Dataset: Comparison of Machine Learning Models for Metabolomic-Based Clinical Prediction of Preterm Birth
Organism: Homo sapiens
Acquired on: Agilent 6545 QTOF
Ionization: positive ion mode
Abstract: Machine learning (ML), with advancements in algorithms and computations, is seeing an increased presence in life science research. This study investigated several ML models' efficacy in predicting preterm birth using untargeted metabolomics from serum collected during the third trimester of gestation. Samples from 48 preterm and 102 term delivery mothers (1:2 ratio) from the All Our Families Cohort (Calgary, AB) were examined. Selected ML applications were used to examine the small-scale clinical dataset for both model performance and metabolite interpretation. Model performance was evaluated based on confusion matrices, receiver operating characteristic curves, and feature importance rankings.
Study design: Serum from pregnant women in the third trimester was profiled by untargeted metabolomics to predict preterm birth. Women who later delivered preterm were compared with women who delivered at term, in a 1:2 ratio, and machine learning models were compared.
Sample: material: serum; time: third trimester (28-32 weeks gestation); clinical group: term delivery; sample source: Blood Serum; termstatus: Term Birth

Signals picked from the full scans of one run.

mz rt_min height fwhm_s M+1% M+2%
338.050 0.98 6.0e3 8 8 28
203.053 0.98 5.1e4 12 4 -
146.118 0.98 8.0e3 10 - -
227.125 0.98 7.3e3 8 9 -
140.069 0.99 2.3e4 10 - -
162.113 0.99 2.4e5 10 4 -
173.092 0.99 5.5e3 8 8 -
114.067 1.00 1.1e5 10 3 -
258.110 1.01 1.3e5 8 5 -
229.155 1.01 3.1e4 6 7 -
144.102 1.01 8.4e3 9 7 -
213.123 1.01 5.8e3 8 - -
118.086 1.02 9.2e4 10 4 -
215.070 1.02 9.4e3 7 - -
132.077 1.03 5.7e4 10 3 -
189.074 1.03 2.1e5 9 4 1
130.086 1.03 4.7e3 8 8 -
186.088 1.04 8.3e3 7 7 9
245.099 1.04 4.4e3 11 13 -
130.050 1.05 6.5e3 10 - -
116.071 1.06 6.7e4 10 4 -
132.102 1.11 2.2e4 7 - -
229.067 1.15 5.0e3 7 - -
259.025 1.16 7.1e3 9 6 -
112.028 1.20 6.3e4 7 2 -
269.054 1.22 5.4e3 4 8 -
189.074 1.24 2.4e5 2 4 1
135.003 1.24 5.3e3 9 - -
160.133 1.25 1.0e4 3 6 -
118.086 1.25 3.4e5 4 4 -
72.081 1.25 3.9e4 3 3 -
192.160 1.26 1.3e5 3 6 1
169.035 1.26 1.2e5 3 3 1
280.138 1.26 3.1e4 3 8 3
130.086 1.26 2.0e4 4 5 -
186.087 1.26 1.6e4 3 7 -
262.128 1.26 1.3e4 3 11 -
174.149 1.26 1.0e4 4 9 -
198.074 1.26 6.6e3 5 8 -
202.180 1.26 8.6e5 4 11 1
158.154 1.26 4.7e5 5 7 -
182.081 1.26 2.7e5 3 7 -
150.058 1.26 1.2e5 3 4 3
136.075 1.26 6.0e4 3 6 -
165.054 1.26 4.0e4 3 6 -
137.045 1.26 3.0e4 3 - -
102.127 1.26 2.5e4 4 5 -
133.031 1.26 2.5e4 3 5 3
130.050 1.26 2.2e4 4 5 -
123.044 1.26 1.9e4 3 6 -
173.091 1.26 1.4e4 4 - -
291.104 1.26 1.1e4 4 - -
119.049 1.26 9.8e3 3 7 -
147.044 1.26 7.6e3 3 9 -
91.054 1.26 6.0e3 3 8 -
121.051 1.27 2.1e5 3 4 -
215.016 1.27 2.4e4 4 5 -
229.154 1.27 1.8e4 6 9 -
216.159 1.27 6.9e3 5 12 -
113.107 1.27 6.8e3 3 8 -
213.123 1.27 2.0e4 5 8 -
294.154 1.28 1.1e4 4 12 -
276.216 1.28 7.8e3 5 11 -
129.052 1.28 7.2e3 7 - -
263.109 1.28 4.6e3 8 - -
187.057 1.30 9.8e3 7 7 -
156.138 1.33 2.3e4 8 - -
132.102 1.36 5.5e5 7 5 -
86.097 1.36 7.2e4 7 7 -
171.063 1.38 1.5e5 11 - -
172.066 1.40 4.8e3 12 - -
112.028 1.45 2.8e4 15 - -
158.964 1.46 5.2e3 13 - -
157.047 1.47 2.4e4 5 - -
133.033 1.47 6.5e3 5 - -
215.053 1.50 8.5e3 6 - -
154.047 1.50 7.0e3 5 - -
143.118 1.50 5.1e3 6 7 -
294.154 1.50 1.3e4 8 - -
276.143 1.50 4.7e3 8 12 -
173.078 1.51 1.1e4 5 6 -
459.196 1.55 4.9e3 6 - -
132.103 1.56 1.3e6 7 6 -
86.097 1.56 1.5e5 6 5 -
261.094 1.58 1.0e4 7 - -
350.083 1.58 5.9e3 18 - -
108.042 1.58 6.5e3 7 5 -
155.082 1.58 6.4e3 5 7 -
212.089 1.61 1.9e4 6 7 -
320.157 1.61 7.5e3 5 12 -
175.048 1.63 2.2e4 5 6 -
203.008 1.63 1.9e4 5 6 -
245.099 1.66 5.8e4 15 - -
229.155 1.66 1.2e4 7 10 -
152.070 1.66 5.6e3 21 - -
203.089 1.69 6.1e3 6 - -
153.066 1.70 6.8e3 6 6 -
185.079 1.72 9.0e3 5 - -
116.070 1.72 4.9e3 6 - -
172.096 1.72 7.4e3 4 11 -
177.007 1.73 1.1e4 73 - -
228.084 1.73 1.1e4 6 - -
215.053 1.74 3.7e4 6 5 1
168.063 1.74 8.7e3 6 - -
213.073 1.75 6.9e3 7 11 -
157.083 1.78 7.6e3 5 6 -
149.019 1.78 1.5e4 5 5 -
154.047 1.80 1.8e4 5 - -
173.079 1.84 2.6e5 6 4 -
118.086 1.91 1.2e4 10 5 -
139.033 1.95 4.8e3 8 - -
140.069 1.95 6.4e4 10 - -
231.084 1.96 4.9e3 7 - -
169.048 1.98 1.4e5 7 4 -
185.079 1.98 7.1e4 7 5 1
191.029 1.98 1.8e4 6 5 -
289.089 1.98 1.3e4 6 8 -
167.031 1.98 1.1e4 8 - -
212.089 2.00 2.4e4 6 - -
247.072 2.01 6.3e3 6 - -
245.099 2.06 4.2e4 7 6 1
100.112 2.06 1.7e4 5 - -
199.058 2.10 7.2e3 8 7 -
152.071 2.18 4.9e4 7 6 -
328.102 2.18 7.1e3 7 16 -
350.084 2.19 8.0e4 6 10 1
183.528 2.19 4.5e3 8 18 -
231.084 2.20 8.3e3 7 7 -
189.102 2.21 2.4e4 7 10 -
161.019 2.21 4.6e3 6 - -
213.073 2.30 6.0e3 9 9 -
143.068 2.31 6.9e3 6 6 -
186.113 2.36 5.0e4 5 6 -
245.100 2.40 7.1e4 9 6 -
194.079 2.44 7.0e4 16 - -
157.084 2.44 9.4e3 6 7 -
209.092 2.45 4.7e3 7 12 -
138.091 2.47 5.6e3 6 8 -
187.094 2.48 2.4e4 6 6 -
305.147 2.49 1.7e4 24 10 -
323.157 2.52 1.5e4 7 10 -
166.087 2.54 1.4e6 7 10 -
120.081 2.54 8.4e5 7 7 -
107.049 2.54 6.9e3 6 - -
149.059 2.54 5.5e3 7 10 -
103.055 2.54 7.6e4 7 6 -
131.049 2.54 7.1e3 7 10 -
188.068 2.56 6.2e3 6 15 -
189.043 2.59 5.4e3 6 - -
199.058 2.62 5.0e3 9 10 -
227.089 2.62 5.3e3 18 - -
100.076 2.64 1.5e5 6 3 -
122.058 2.65 8.5e4 6 - -
132.102 2.68 5.6e4 7 4 -
213.073 2.68 3.6e4 9 - -
90.091 2.69 5.5e3 8 - -
154.085 2.69 2.9e5 8 4 -
285.178 2.69 6.9e3 6 12 -
271.074 2.71 1.1e4 5 10 -
192.063 2.73 7.3e3 6 8 -
183.063 2.77 7.8e4 5 5 -
168.063 2.81 5.9e3 5 8 -
202.144 2.83 7.4e3 4 8 -
201.110 2.84 1.4e5 5 5 1
321.141 2.84 5.6e3 5 13 -
89.507 2.85 4.6e3 53 - -
201.074 2.88 2.2e4 4 6 -
184.170 2.94 1.7e4 4 8 -
157.084 2.95 1.2e5 4 4 -
217.105 2.96 4.2e5 4 7 1
239.138 2.97 8.4e3 9 12 -
138.053 2.97 5.5e3 5 9 -
228.120 2.99 1.6e4 3 9 -
231.084 3.00 8.9e3 4 7 -
185.042 3.01 1.3e4 4 6 -
171.063 3.01 6.6e3 6 6 -
245.099 3.01 4.9e3 4 9 -
187.094 3.01 1.8e4 4 6 -
380.094 3.02 6.2e3 4 12 -
182.080 3.02 5.3e3 6 9 -
232.154 3.04 1.3e4 4 9 -
268.115 3.06 8.5e3 4 11 -
168.063 3.06 8.0e3 4 6 -
170.118 3.07 1.2e4 3 9 -
171.099 3.07 4.6e3 3 - -
181.072 3.08 3.7e4 3 - -
431.225 3.09 1.9e4 3 17 2
229.068 3.09 4.6e3 4 9 -
301.125 3.09 1.8e4 3 9 -
197.079 3.11 1.6e4 4 6 -
201.110 3.12 3.6e5 4 6 1
231.170 3.13 6.7e4 3 8 1
219.054 3.15 5.3e3 4 - -
157.084 3.15 2.3e5 5 4 -
185.042 3.17 1.3e4 5 5 -
213.073 3.18 5.7e3 4 9 -
227.139 3.18 4.8e3 4 12 -
257.132 3.18 4.7e3 3 13 -
258.206 3.20 5.1e3 3 15 -
302.196 3.20 4.0e4 3 10 1
376.232 3.20 2.2e4 3 12 -
185.128 3.20 5.4e3 3 10 -
207.111 3.21 9.9e4 3 6 1
223.057 3.21 1.4e4 4 - -
152.071 3.25 5.1e5 4 7 -
174.053 3.25 2.3e5 4 6 -
95.512 3.25 1.7e4 5 - -
116.026 3.25 1.5e4 5 - -
110.060 3.25 1.5e4 4 6 -
171.044 3.25 1.4e4 3 14 -
325.115 3.25 1.2e4 3 13 -
239.138 3.25 7.4e3 4 13 -
236.023 3.25 6.5e3 5 11 -
246.576 3.25 4.6e3 3 26 -
268.116 3.25 4.5e3 9 11 -
305.147 3.26 1.7e4 10 12 -
141.536 3.26 4.9e3 6 - -
187.095 3.26 1.5e5 3 4 -
121.051 3.27 3.3e4 3 - -
140.143 3.27 7.2e3 3 8 -
169.084 3.27 9.0e3 3 8 -
229.068 3.28 3.8e4 3 6 1
332.206 3.29 2.3e4 3 12 2
258.170 3.31 2.1e4 3 9 -
199.094 3.31 6.4e3 6 - -
243.083 3.33 7.3e3 4 - -
185.079 3.36 2.6e4 3 6 -
207.060 3.36 7.9e3 3 7 -
127.075 3.36 6.3e3 3 8 -
485.357 3.37 1.3e4 3 21 3
224.090 3.38 1.3e5 3 7 1
243.183 3.38 3.3e4 3 26 -
197.079 3.38 3.7e4 3 6 -
223.108 3.39 1.9e4 3 - -
303.141 3.39 1.9e4 3 9 -
261.131 3.41 1.7e5 3 7 -
293.147 3.42 5.7e3 5 - -
157.084 3.42 6.3e5 3 5 -
135.101 3.42 5.4e3 3 6 -
181.072 3.43 2.8e4 3 - -
263.137 3.44 3.4e4 3 7 -
183.063 3.44 1.3e4 4 - -
221.170 3.46 4.1e4 4 23 -
441.331 3.46 1.5e4 3 18 2
542.293 3.46 4.5e3 3 27 -
118.065 3.46 2.1e4 3 8 -
132.081 3.46 1.5e4 4 8 -
275.110 3.46 1.5e4 3 9 -
170.060 3.46 9.0e3 3 12 -
390.199 3.46 5.4e3 6 18 -
188.071 3.47 9.1e5 4 10 1
205.098 3.47 8.6e5 4 12 1
434.226 3.47 1.0e5 4 15 1
146.060 3.47 3.2e4 3 6 -
144.081 3.47 2.4e4 3 9 -
159.092 3.47 2.2e4 3 8 -
227.081 3.47 1.5e4 3 9 -
409.187 3.47 8.1e3 3 18 -
394.233 3.47 6.7e3 5 21 -
209.079 3.48 4.5e3 4 9 -
229.104 3.48 4.4e3 5 9 -
416.215 3.49 1.3e5 9 16 -
305.155 3.49 8.7e3 2 10 -
223.057 3.49 5.8e3 4 9 -
219.110 3.50 1.1e4 3 8 -
114.092 3.51 1.3e4 3 6 -
183.099 3.51 6.5e3 4 10 -
372.188 3.51 7.6e3 14 - -
231.120 3.53 1.9e4 3 7 -
217.097 3.53 1.2e4 3 13 -
445.241 3.53 6.5e3 3 20 -
241.104 3.53 6.0e3 6 13 -
199.157 3.54 2.8e4 3 20 -
506.246 3.55 5.6e3 7 20 5
144.174 3.55 1.0e4 4 9 -
432.209 3.55 8.2e3 5 16 -
404.214 3.56 4.6e3 7 - -
169.017 3.57 1.0e4 4 6 -
153.052 3.57 6.6e3 4 8 -
105.526 3.57 5.7e3 4 - -
175.034 3.57 5.0e4 3 5 -
261.123 3.57 8.3e3 3 11 -
305.096 3.57 7.7e3 3 9 -
261.142 3.57 6.4e3 3 8 -
113.060 3.57 5.6e3 4 7 -
327.078 3.57 5.4e3 3 10 -
227.089 3.58 9.2e4 4 6 -
180.100 3.58 2.4e4 3 7 -
319.162 3.58 4.9e3 10 - -
241.155 3.58 8.2e4 3 9 1
151.032 3.58 3.4e4 4 5 3
251.175 3.58 1.9e4 3 13 -
103.089 3.58 1.7e4 3 - -
121.089 3.58 1.4e4 3 9 -
542.294 3.58 6.3e3 3 - -
126.091 3.58 4.6e3 3 - -
300.216 3.59 1.8e4 3 12 2
158.118 3.59 5.5e3 4 9 -
418.228 3.60 5.0e3 9 17 -
154.084 3.60 4.9e3 4 7 -
201.110 3.61 3.4e4 6 6 -
181.084 3.62 1.3e4 3 - -
239.089 3.62 6.8e3 3 9 -
219.110 3.62 5.5e3 3 - -
183.063 3.62 1.1e4 3 6 -
199.094 3.63 6.5e3 4 - -
114.092 3.67 3.4e5 3 4 -
136.074 3.67 1.3e5 3 4 -
379.193 3.67 1.1e4 3 12 3
277.152 3.69 1.3e5 3 10 1
255.170 3.69 6.7e3 3 - -
256.190 3.70 1.7e4 3 11 -
305.157 3.72 8.1e4 3 8 1
213.110 3.72 1.3e4 3 9 -
195.099 3.72 5.7e3 4 9 -
245.045 3.72 1.3e4 3 7 -
231.120 3.72 9.3e3 3 10 -
141.091 3.73 4.4e4 3 6 1
101.531 3.73 1.1e4 4 - -
123.081 3.73 9.5e3 4 9 -
95.086 3.73 8.1e3 3 8 -
200.164 3.73 5.9e3 3 12 -
227.089 3.74 6.7e4 3 6 -
416.215 3.74 1.6e4 6 - -
374.204 3.76 5.9e4 3 12 1
261.121 3.78 8.6e4 3 9 -
319.135 3.78 1.8e4 3 9 3
225.110 3.78 7.6e3 10 - -
233.126 3.78 7.7e3 3 12 -
343.030 3.78 5.2e3 3 7 -
190.084 3.79 5.4e3 3 10 -
430.230 3.81 1.1e4 13 23 -
545.293 3.81 1.3e4 6 21 -
178.084 3.81 4.8e3 3 - -
527.283 3.82 7.1e4 8 20 -
453.245 3.82 2.9e4 3 41 -
196.040 3.82 6.2e3 3 8 -
271.115 3.83 8.5e3 5 - -
229.104 3.83 6.4e3 4 10 -
179.068 3.83 1.1e4 4 7 -
130.160 3.84 1.2e5 3 5 -
239.089 3.84 1.3e4 4 7 -
211.094 3.85 1.8e4 5 7 -
247.144 3.85 8.1e3 3 14 -
246.170 3.85 6.7e3 3 13 -
209.079 3.85 2.5e4 3 6 -
275.146 3.86 2.0e4 4 9 -
202.180 3.88 1.0e5 3 8 1
193.047 3.88 5.2e3 4 7 -
212.128 3.89 1.7e4 5 10 -
253.155 3.89 6.1e3 4 13 -
181.084 3.90 4.8e3 4 - -
201.110 3.92 8.3e4 3 5 1
171.113 3.92 4.9e3 3 9 -
316.212 3.93 2.6e5 3 14 1
374.204 3.93 1.2e4 3 14 3
246.169 3.93 7.4e3 3 - -
125.060 3.93 4.5e3 4 - -
234.111 3.94 4.2e5 6 9 1
122.060 3.95 6.6e3 3 8 -
349.183 3.95 9.1e4 3 10 1
277.152 3.95 3.2e4 3 10 -
239.125 3.95 5.6e3 3 12 -
192.063 3.96 4.4e3 4 9 -
291.167 3.97 9.4e3 3 10 -
515.283 3.97 8.9e3 6 17 -
261.121 3.98 6.0e4 3 8 -
223.094 3.98 1.2e4 7 9 -
217.097 3.99 1.5e4 3 10 -
144.081 3.99 6.0e3 3 13 -
175.034 3.99 6.0e3 8 6 -
195.089 4.00 4.8e4 3 7 -
363.161 4.02 1.4e4 3 10 2
245.135 4.02 1.4e4 4 8 -
656.362 4.02 1.2e4 14 - -
154.123 4.03 2.8e4 3 7 -
638.352 4.04 5.3e4 12 - -
275.146 4.04 3.1e4 3 8 -
197.079 4.04 2.5e4 3 5 -
156.081 4.05 6.9e3 4 - -
272.186 4.06 2.5e5 3 11 1
485.273 4.06 5.4e4 3 17 2
242.175 4.07 2.0e4 3 12 -
195.099 4.07 2.0e4 3 - -
182.079 4.08 2.3e4 5 6 -
299.146 4.08 5.3e3 6 12 -
185.079 4.08 4.5e3 4 8 -
211.094 4.09 9.2e3 9 9 -
388.220 4.09 1.1e5 3 15 -
366.237 4.09 5.7e3 3 - -
213.110 4.10 2.3e5 5 7 -
639.354 4.11 1.4e4 12 31 6
319.172 4.11 1.2e4 3 10 -
541.298 4.11 1.2e4 18 - -
171.099 4.11 2.9e4 4 5 -
317.206 4.12 1.2e4 3 12 -
193.084 4.14 7.1e3 3 9 -
393.209 4.15 9.2e4 3 12 2
344.194 4.15 7.0e3 7 17 -
388.221 4.17 2.4e5 3 18 1
